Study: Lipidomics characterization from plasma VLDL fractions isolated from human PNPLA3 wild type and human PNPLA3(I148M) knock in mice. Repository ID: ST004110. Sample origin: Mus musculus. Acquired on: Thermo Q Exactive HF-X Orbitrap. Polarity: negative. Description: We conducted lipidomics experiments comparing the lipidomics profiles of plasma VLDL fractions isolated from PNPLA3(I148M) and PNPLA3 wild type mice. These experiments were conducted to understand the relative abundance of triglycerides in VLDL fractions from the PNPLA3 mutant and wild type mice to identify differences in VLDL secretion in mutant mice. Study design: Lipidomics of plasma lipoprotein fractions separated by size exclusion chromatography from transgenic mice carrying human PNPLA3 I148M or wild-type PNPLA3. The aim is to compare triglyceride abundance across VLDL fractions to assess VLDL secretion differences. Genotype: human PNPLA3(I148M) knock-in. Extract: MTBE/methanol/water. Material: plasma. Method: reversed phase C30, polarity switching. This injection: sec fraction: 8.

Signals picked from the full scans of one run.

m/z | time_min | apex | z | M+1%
248.9019 | 0.25 | 4.9e5 | - | -
248.9016 | 0.45 | 4.6e5 | - | -
249.0491 | 0.48 | 4.0e5 | - | -
210.8838 | 0.51 | 3.3e5 | - | -
212.8817 | 0.51 | 2.6e5 | - | -
235.9262 | 0.72 | 1.5e7 | 1 | 4
231.9317 | 0.72 | 1.2e7 | - | -
346.8723 | 0.72 | 8.9e6 | 1 | 2
215.8684 | 0.72 | 3.7e6 | - | -
225.8973 | 0.72 | 2.9e6 | - | -
205.8395 | 0.72 | 2.6e6 | - | -
426.9683 | 0.72 | 2.4e6 | - | -
348.8596 | 0.72 | 2.1e6 | - | -
356.9011 | 0.72 | 1.4e6 | - | -
207.9310 | 0.72 | 1.4e6 | - | -
257.9394 | 0.72 | 1.4e6 | - | -
233.9305 | 0.72 | 1.2e6 | - | -
350.8682 | 0.72 | 1.2e6 | - | -
210.8838 | 0.72 | 9.0e5 | - | -
358.8993 | 0.72 | 5.4e5 | - | -
315.0927 | 0.72 | 5.2e5 | - | -
311.1692 | 0.72 | 5.2e5 | - | -
312.9111 | 0.72 | 5.2e5 | - | -
212.8818 | 0.72 | 4.9e5 | - | -
362.8758 | 0.72 | 4.4e5 | - | -
242.9435 | 0.72 | 4.2e5 | - | -
560.8764 | 0.72 | 3.9e5 | - | -
325.1848 | 0.72 | 3.9e5 | - | -
229.0943 | 0.72 | 3.7e5 | - | -
215.1147 | 0.72 | 3.4e5 | - | -
289.1157 | 0.72 | 3.2e5 | - | -
314.9093 | 0.72 | 3.1e5 | - | -
562.8747 | 0.72 | 2.2e5 | - | -
248.9045 | 0.73 | 3.7e5 | - | -
248.9019 | 0.84 | 5.1e5 | - | -
248.8973 | 0.93 | 3.6e5 | - | -
249.0424 | 0.96 | 4.4e5 | - | -
273.8276 | 0.98 | 1.9e6 | - | -
277.8216 | 0.98 | 5.0e5 | - | -
201.8018 | 0.99 | 2.0e7 | - | -
219.8916 | 0.99 | 3.4e6 | - | -
221.8887 | 0.99 | 2.9e6 | - | -
275.8244 | 0.99 | 1.7e6 | - | -
203.7989 | 0.99 | 1.6e6 | - | -
223.8858 | 0.99 | 9.4e5 | - | -
257.8193 | 1.01 | 1.9e7 | - | -
255.8224 | 1.01 | 1.8e7 | - | -
259.8161 | 1.01 | 7.2e6 | - | -
297.8695 | 1.01 | 3.6e6 | - | -
299.8664 | 1.01 | 3.6e6 | 1 | 6
339.9165 | 1.01 | 2.1e6 | - | -
341.9135 | 1.01 | 1.9e6 | - | -
258.8190 | 1.01 | 1.4e6 | - | -
256.8221 | 1.01 | 1.3e6 | - | -
221.8516 | 1.01 | 1.3e6 | - | -
261.8127 | 1.01 | 1.2e6 | - | -
219.8452 | 1.01 | 1.2e6 | - | -
223.8486 | 1.01 | 1.1e6 | - | -
253.8269 | 1.01 | 1.1e6 | - | -
299.8294 | 1.01 | 8.4e5 | - | -
301.8264 | 1.01 | 8.4e5 | - | -
221.8423 | 1.01 | 6.7e5 | - | -
208.8364 | 1.01 | 6.6e5 | - | -
343.9103 | 1.01 | 6.6e5 | - | -
238.9318 | 1.01 | 4.2e5 | - | -
263.8529 | 1.01 | 4.1e5 | - | -
222.8521 | 1.01 | 4.0e5 | - | -
225.8455 | 1.01 | 3.8e5 | - | -
260.8156 | 1.01 | 3.8e5 | - | -
220.8553 | 1.01 | 3.5e5 | - | -
306.9194 | 1.01 | 3.4e5 | - | -
316.9487 | 1.01 | 3.1e5 | - | -
295.8740 | 1.01 | 2.3e5 | - | -
205.8396 | 1.02 | 3.5e7 | - | -
207.8365 | 1.02 | 3.4e7 | - | -
209.8335 | 1.02 | 1.1e7 | 1 | 2
215.8683 | 1.02 | 4.3e6 | - | -
231.9316 | 1.02 | 4.0e6 | - | -
217.8654 | 1.02 | 3.1e6 | - | -
203.8441 | 1.02 | 2.1e6 | - | -
265.8511 | 1.02 | 9.2e5 | - | -
225.8972 | 1.02 | 7.2e5 | - | -
229.9206 | 1.02 | 7.1e5 | - | -
206.8393 | 1.02 | 6.1e5 | - | -
267.8478 | 1.02 | 5.3e5 | - | -
219.8625 | 1.02 | 5.2e5 | - | -
242.9436 | 1.02 | 4.5e5 | - | -
213.8730 | 1.02 | 3.2e5 | - | -
283.8561 | 1.02 | 2.6e5 | - | -
316.9608 | 1.03 | 2.5e5 | - | -
239.0925 | 1.13 | 2.5e5 | - | -
447.1350 | 1.19 | 2.5e5 | 1 | 18
211.0973 | 1.20 | 3.5e5 | 1 | 14
242.1765 | 1.22 | 3.4e5 | 1 | 16
248.8983 | 1.25 | 4.2e5 | - | -
225.0718 | 1.29 | 9.2e5 | 1 | 10
209.0946 | 1.29 | 5.6e5 | 1 | 10
536.9752 | 1.31 | 2.4e5 | 1 | 18
215.8683 | 1.37 | 8.5e5 | - | -
237.1261 | 1.37 | 5.8e5 | 1 | 14
217.8654 | 1.37 | 5.5e5 | - | -
309.1713 | 1.37 | 2.1e5 | 1 | 23
239.1291 | 1.40 | 2.5e5 | - | -
293.1763 | 1.41 | 8.5e5 | 1 | 16
448.0424 | 1.41 | 3.9e5 | - | -
231.9316 | 1.44 | 2.9e7 | - | -
235.9261 | 1.44 | 2.7e7 | 1 | 3
352.8541 | 1.44 | 8.9e6 | - | -
225.8972 | 1.44 | 8.6e6 | - | -
215.8683 | 1.44 | 8.1e6 | - | -
469.7816 | 1.44 | 7.5e6 | - | -
217.8654 | 1.44 | 5.4e6 | - | -
205.8394 | 1.44 | 4.8e6 | - | -
207.8365 | 1.44 | 4.7e6 | - | -
232.9320 | 1.44 | 2.7e6 | - | -
233.9304 | 1.44 | 2.5e6 | - | -
207.9309 | 1.44 | 2.3e6 | - | -
257.9393 | 1.44 | 1.7e6 | - | -
206.9724 | 1.44 | 1.5e6 | - | -
209.8336 | 1.44 | 1.4e6 | - | -
283.8561 | 1.44 | 1.4e6 | - | -
303.9139 | 1.44 | 1.2e6 | - | -
426.9679 | 1.44 | 1.2e6 | - | -
219.8625 | 1.44 | 8.8e5 | - | -
260.9163 | 1.44 | 8.6e5 | - | -
242.9435 | 1.44 | 8.0e5 | - | -
285.8533 | 1.44 | 7.2e5 | - | -
229.9206 | 1.44 | 6.9e5 | - | -
273.8278 | 1.44 | 6.3e5 | - | -
255.8224 | 1.44 | 5.5e5 | - | -
275.8244 | 1.44 | 5.1e5 | - | -
250.9813 | 1.44 | 5.1e5 | - | -
213.8729 | 1.44 | 4.8e5 | - | -
209.9265 | 1.44 | 4.6e5 | - | -
259.9361 | 1.44 | 4.1e5 | - | -
257.8195 | 1.44 | 4.1e5 | - | -
210.8839 | 1.44 | 4.1e5 | - | -
203.8441 | 1.44 | 3.7e5 | - | -
247.9831 | 1.44 | 3.6e5 | - | -
229.0941 | 1.44 | 3.6e5 | - | -
311.1691 | 1.44 | 3.5e5 | - | -
265.8514 | 1.44 | 3.1e5 | - | -
212.8816 | 1.44 | 3.1e5 | - | -
267.8480 | 1.44 | 3.0e5 | - | -
215.1146 | 1.44 | 2.4e5 | - | -
362.8760 | 1.44 | 2.2e5 | - | -
275.8798 | 1.44 | 2.2e5 | - | -
275.1002 | 1.44 | 2.1e5 | - | -
248.8501 | 1.44 | 2.0e5 | - | -
346.8722 | 1.47 | 5.2e6 | - | -
348.8699 | 1.47 | 3.9e6 | - | -
242.0824 | 1.47 | 1.1e6 | 1 | 15
350.8675 | 1.47 | 7.3e5 | - | -
409.1085 | 1.47 | 2.6e5 | 1 | 35
249.0432 | 1.52 | 4.3e5 | - | -
248.8980 | 1.52 | 4.1e5 | - | -
249.0473 | 1.55 | 4.7e5 | - | -
265.1577 | 1.57 | 3.8e5 | 1 | 15
248.9047 | 1.63 | 3.5e5 | - | -
265.1484 | 1.66 | 2.5e5 | - | -
297.1533 | 1.72 | 3.1e5 | - | -
249.0460 | 1.73 | 4.8e5 | - | -
248.8972 | 1.78 | 3.1e5 | - | -
248.9048 | 1.82 | 3.6e5 | - | -
249.0424 | 1.87 | 4.3e5 | - | -
311.1691 | 2.02 | 8.3e5 | 1 | 17
248.9422 | 2.15 | 2.2e5 | - | -
249.0475 | 2.17 | 5.3e5 | - | -
248.8981 | 2.24 | 4.0e5 | - | -
249.0488 | 2.29 | 4.5e5 | - | -
249.0439 | 2.30 | 5.1e5 | - | -
249.0038 | 2.33 | 2.3e5 | - | -
248.9538 | 2.38 | 2.1e5 | - | -
325.1846 | 2.39 | 6.2e5 | 1 | 25
248.9009 | 2.41 | 5.2e5 | - | -
248.9404 | 2.41 | 2.1e5 | - | -
249.0026 | 2.42 | 2.2e5 | - | -
248.8969 | 2.48 | 3.1e5 | - | -
248.8984 | 2.69 | 4.7e5 | - | -
264.1610 | 2.71 | 2.3e5 | - | -
358.8992 | 2.72 | 7.3e5 | - | -
248.9012 | 2.77 | 5.9e5 | - | -
249.0412 | 2.77 | 3.3e5 | - | -
249.0449 | 2.84 | 5.4e5 | - | -
248.8982 | 2.92 | 4.5e5 | - | -
339.2004 | 2.92 | 2.5e5 | 1 | 26
248.9040 | 2.98 | 4.9e5 | - | -
337.9063 | 3.04 | 2.8e5 | - | -
249.0504 | 3.07 | 2.2e5 | - | -
249.0448 | 3.13 | 6.1e5 | - | -
248.8981 | 3.20 | 5.0e5 | - | -
312.9111 | 3.23 | 6.4e5 | - | -
248.9538 | 3.31 | 2.5e5 | - | -
249.0480 | 3.34 | 5.6e5 | - | -
573.3910 | 3.38 | 2.3e6 | 1 | 31
248.9050 | 3.38 | 4.3e5 | - | -
249.0021 | 3.47 | 2.1e5 | - | -
485.3386 | 3.52 | 8.7e5 | 1 | 31
249.0490 | 3.56 | 4.6e5 | - | -
248.9408 | 3.56 | 2.2e5 | - | -
